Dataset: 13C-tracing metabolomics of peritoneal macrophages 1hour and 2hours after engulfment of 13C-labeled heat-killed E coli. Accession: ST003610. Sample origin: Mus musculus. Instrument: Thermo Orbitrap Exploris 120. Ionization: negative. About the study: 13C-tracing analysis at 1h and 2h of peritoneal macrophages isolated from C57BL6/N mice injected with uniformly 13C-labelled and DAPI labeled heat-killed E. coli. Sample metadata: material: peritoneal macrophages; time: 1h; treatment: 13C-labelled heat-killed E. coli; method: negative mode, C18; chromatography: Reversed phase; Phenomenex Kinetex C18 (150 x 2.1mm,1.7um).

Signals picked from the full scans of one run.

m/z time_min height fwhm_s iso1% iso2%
160.038 2.94 1.4e5 4 - -
736.989 2.94 1.3e5 4 60 -
725.995 2.94 1.3e5 9 - -
692.471 2.94 1.2e5 4 - -
268.059 2.94 1.0e5 3 - -
701.532 2.94 2.8e5 24 - -
714.428 2.94 8.0e4 2 - -
369.268 2.95 5.2e5 2 - -
125.900 2.95 1.1e5 10 - -
686.468 2.95 1.0e5 5 - -
680.478 2.95 9.7e4 4 - -
277.057 2.95 9.0e4 4 - -
307.195 2.95 8.7e4 6 - -
169.834 2.95 1.2e5 9 - -
564.251 2.95 1.1e5 2 - -
840.571 2.95 1.0e5 4 - -
255.088 2.95 8.1e4 5 - -
132.900 2.96 8.1e5 26 - -
389.327 2.96 3.3e5 10 - -
688.493 2.96 1.7e5 2 - -
366.222 2.96 1.7e5 1 - -
804.550 2.96 1.7e5 11 - -
97.328 2.96 1.4e5 4 - -
135.042 2.96 1.0e5 7 - -
525.201 2.96 9.4e4 2 - -
551.363 2.96 9.3e4 4 - -
488.271 2.96 2.5e5 28 - -
121.016 2.96 1.1e5 7 - -
736.529 2.96 1.1e5 2 - -
185.075 2.96 1.0e5 4 - -
618.485 2.96 9.0e4 4 - -
337.019 2.96 8.0e4 5 - -
486.274 2.96 5.0e5 62 - -
481.331 2.97 6.6e5 76 - -
890.584 2.97 1.5e5 3 - -
275.072 2.97 1.3e5 14 - -
793.535 2.97 1.1e5 6 - -
781.571 2.97 1.1e5 6 - -
715.424 2.97 1.0e5 6 - -
682.591 2.97 9.5e4 2 - -
